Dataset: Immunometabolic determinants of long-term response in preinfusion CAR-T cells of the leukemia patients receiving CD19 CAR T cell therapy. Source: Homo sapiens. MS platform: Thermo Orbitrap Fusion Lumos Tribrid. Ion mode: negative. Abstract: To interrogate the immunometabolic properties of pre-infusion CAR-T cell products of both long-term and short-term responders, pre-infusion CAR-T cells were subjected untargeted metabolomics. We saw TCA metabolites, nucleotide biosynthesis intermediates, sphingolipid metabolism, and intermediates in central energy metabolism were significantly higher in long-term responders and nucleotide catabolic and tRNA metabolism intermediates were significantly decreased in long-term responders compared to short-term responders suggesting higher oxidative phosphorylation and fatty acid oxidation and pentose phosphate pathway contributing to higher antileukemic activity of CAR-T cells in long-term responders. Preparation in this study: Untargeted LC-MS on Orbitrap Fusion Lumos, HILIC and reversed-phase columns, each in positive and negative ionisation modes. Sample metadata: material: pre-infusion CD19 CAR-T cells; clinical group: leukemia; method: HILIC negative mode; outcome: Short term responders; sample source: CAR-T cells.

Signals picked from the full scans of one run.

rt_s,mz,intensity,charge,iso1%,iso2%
419,78.3899,1.4e5,-,-,-
420,564.0539,1.4e5,-,-,-
420,140.5931,2.7e5,-,-,-
420,70.3378,1.8e5,-,-,-
420,73.6547,1.8e5,-,-,-
420,117.2576,1.7e5,-,-,-
420,99.0063,1.4e5,-,-,-
421,82.0033,2.1e5,-,-,-
421,70.3390,1.9e5,-,-,-
423,141.2486,2.2e5,-,-,-
424,179.0559,1.1e5,-,-,-
425,141.0311,1.4e5,-,-,-
425,109.0408,7.0e4,-,-,-
425,201.9866,6.9e4,-,-,-
425,763.9849,5.4e4,-,-,-
426,303.0073,2.9e5,-,-,-
426,385.0109,1.5e5,-,-,-
426,321.0183,7.4e4,-,-,-
426,390.0006,6.0e4,-,-,-
426,116.0255,2.2e5,-,-,-
426,95.0251,1.2e5,-,-,-
426,92.0254,9.8e4,-,-,-
426,92.9749,3.4e4,-,-,-
427,91.0302,1.2e5,-,-,-
427,276.9914,6.9e4,-,-,-
428,440.9983,4.0e4,-,-,-
428,279.0097,7.2e4,-,-,-
428,303.0696,5.8e4,-,-,-
428,186.0775,3.8e4,-,-,-
428,268.1304,3.7e4,-,-,-
428,307.9979,3.0e4,-,-,-
429,225.0293,3.1e5,-,-,-
429,88.0040,2.2e5,-,-,-
429,73.0294,1.5e5,-,-,-
429,100.0041,1.2e5,-,-,-
429,165.0750,9.5e4,-,-,-
429,303.0337,9.0e4,-,-,-
429,223.0258,8.2e4,-,-,-
429,77.0546,6.6e4,-,-,-
429,120.0203,4.7e4,-,-,-
429,79.9569,4.3e4,-,-,-
429,202.2515,3.8e4,-,-,-
429,307.0319,1.9e5,-,-,-
429,323.0442,1.1e5,-,-,-
429,201.0212,8.6e4,-,-,-
429,205.2083,5.8e4,-,-,-
429,120.0383,5.5e4,-,-,-
429,199.0986,4.8e4,-,-,-
429,197.0934,4.7e4,-,-,-
429,279.3757,4.4e4,-,-,-
430,222.0299,7.4e4,-,-,-
430,156.9908,7.3e4,-,-,-
430,280.9972,6.2e4,-,-,-
430,137.0276,4.1e4,-,-,-
431,239.0705,7.7e4,-,-,-
431,129.0558,1.6e5,-,-,-
431,729.1110,1.4e5,1,23,-
431,202.1118,8.7e4,-,-,-
431,307.0276,5.6e4,-,-,-
431,312.8229,3.6e4,-,-,-
431,101.0020,2.9e4,-,-,-
431,159.1026,2.8e4,-,-,-
432,111.0200,2.6e5,-,-,-
432,112.9992,2.5e5,-,-,-
432,98.0247,1.3e5,-,-,-
432,100.0040,1.3e5,-,-,-
432,76.9700,8.7e4,-,-,-
432,202.4715,7.5e4,-,-,-
432,180.0374,3.6e4,-,-,-
432,144.0121,3.0e4,-,-,-
432,72.9930,1.2e5,-,-,-
432,305.0787,5.2e4,-,-,-
432,121.0139,4.9e4,-,-,-
432,205.2049,3.3e4,-,-,-
432,202.1384,2.8e4,-,-,-
433,255.0556,3.0e5,-,-,-
433,94.9806,2.3e5,-,-,-
433,647.1077,2.2e5,1,18,7
433,337.0589,1.6e5,-,-,-
433,419.0622,7.5e4,-,-,-
433,501.0646,6.1e4,-,-,-
433,433.1335,5.9e4,-,-,-
433,106.0775,5.8e4,-,-,-
433,150.0673,4.6e4,-,-,-
433,88.0670,4.6e4,-,-,-
433,583.0685,3.6e4,-,-,-
433,117.0014,3.5e4,-,-,-
433,141.0044,3.5e4,-,-,-
433,411.1515,3.0e4,-,-,-
434,288.9950,4.8e4,-,-,-
434,515.1363,3.3e4,-,-,-
434,114.9362,2.8e4,-,-,-
434,115.0400,2.0e5,-,-,-
434,202.0579,1.7e5,-,-,-
434,266.0814,8.3e4,-,-,-
434,373.0662,7.5e4,-,-,-
434,257.0154,2.7e4,-,-,-
435,125.1252,3.4e4,-,-,-
435,331.0645,2.7e4,-,-,-
436,88.0040,2.1e5,-,-,-
436,95.0251,1.3e5,-,-,-
436,201.6864,8.5e4,-,-,-
436,300.9917,8.5e4,-,-,-
436,236.9995,5.3e4,-,-,-
436,317.0789,2.8e4,-,-,-
437,111.0200,2.8e5,-,-,-
437,100.0040,1.3e5,-,-,-
437,249.0612,4.4e4,-,-,-
437,255.9607,2.8e4,-,-,-
438,127.0016,3.0e5,-,-,-
438,73.0294,1.9e5,-,-,-
438,257.0279,1.3e5,-,-,-
438,133.0142,9.9e4,-,-,-
438,440.9493,9.8e4,1,19,-
438,103.0037,8.2e4,-,-,-
438,197.9636,6.4e4,-,-,-
438,604.9560,3.7e4,-,-,-
438,454.8721,2.7e4,-,-,-
439,111.0200,2.6e5,-,-,-
439,522.9521,6.3e4,-,-,-
439,112.9992,2.5e5,-,-,-
439,72.9930,1.6e5,-,-,-
439,87.0087,1.5e5,-,-,-
439,182.9885,7.3e4,-,-,-
440,115.0513,7.4e4,-,-,-
440,201.6811,6.3e4,-,-,-
440,158.9390,5.5e4,-,-,-
440,197.0547,3.4e4,-,-,-
440,199.1711,2.7e4,-,-,-
441,121.0444,1.9e5,-,-,-
441,73.0294,1.5e5,-,-,-
441,399.0817,4.9e4,-,-,-
441,250.1446,3.8e4,-,-,-
441,202.1290,3.3e4,-,-,-
442,116.0254,1.8e5,-,-,-
442,79.9572,1.7e5,-,-,-
442,579.1755,1.4e5,1,21,-
442,661.1789,1.1e5,1,30,-
442,333.0738,7.7e4,-,-,-
442,202.0313,7.3e4,-,-,-
442,135.0299,6.2e4,-,-,-
442,202.1160,3.7e4,-,-,-
442,79.9552,3.4e4,-,-,-
442,335.0686,2.9e4,-,-,-
442,377.0531,2.8e4,-,-,-
442,411.0566,2.2e5,1,20,18
442,235.0759,1.5e5,-,-,-
442,475.1900,1.0e5,-,-,-
442,201.6822,1.0e5,-,-,-
442,287.0518,9.2e4,-,-,-
442,259.0730,8.2e4,-,-,-
442,267.0653,7.6e4,-,-,-
442,453.1037,7.0e4,-,-,-
442,202.1057,5.9e4,-,-,-
442,489.0337,5.9e4,-,-,-
442,211.0754,5.6e4,-,-,-
442,743.1821,4.8e4,-,-,-
442,89.8136,4.4e4,-,-,-
442,202.1119,4.1e4,-,-,-
442,375.1272,3.6e4,-,-,-
442,519.0131,3.6e4,-,-,-
442,193.0653,3.5e4,-,-,-
442,317.0788,3.5e4,-,-,-
442,251.0702,3.1e4,-,-,-
442,201.9078,3.0e4,-,-,-
442,474.9946,2.8e4,-,-,-
442,757.2540,2.8e4,-,-,-
442,337.0507,2.7e4,-,-,-
443,111.0200,3.0e5,1,6,-
443,122.9758,1.3e5,-,-,-
443,202.4730,1.0e5,-,-,-
443,202.0451,8.4e4,-,-,-
443,335.0893,7.8e4,-,-,-
443,178.2907,6.3e4,-,-,-
443,377.1000,5.6e4,-,-,-
443,201.9865,3.1e4,-,-,-
443,237.5934,3.0e4,-,-,-
444,116.0254,1.9e5,-,-,-
444,202.1389,2.7e4,-,-,-
445,317.0643,3.9e4,-,-,-
445,91.0302,1.4e5,-,-,-
445,522.8973,3.6e4,-,-,-
446,88.0040,1.9e5,-,-,-
446,125.0432,4.0e4,-,-,-
446,232.9744,3.1e4,-,-,-
447,93.0094,6.5e4,-,-,-
447,119.9470,8.4e4,-,-,-
447,141.0120,7.2e4,-,-,-
447,282.9576,2.6e4,-,-,-
448,112.9993,2.6e5,1,5,-
448,358.9459,1.8e5,1,12,-
448,418.9128,1.2e5,-,-,-
448,108.0125,9.3e4,-,-,-
448,190.0155,9.0e4,-,-,-
448,358.8916,8.8e4,-,-,-
448,440.8947,6.6e4,-,-,-
448,500.9157,6.6e4,-,-,-
448,202.0519,6.0e4,-,-,-
448,194.9399,5.9e4,-,-,-
448,418.9671,4.7e4,-,-,-
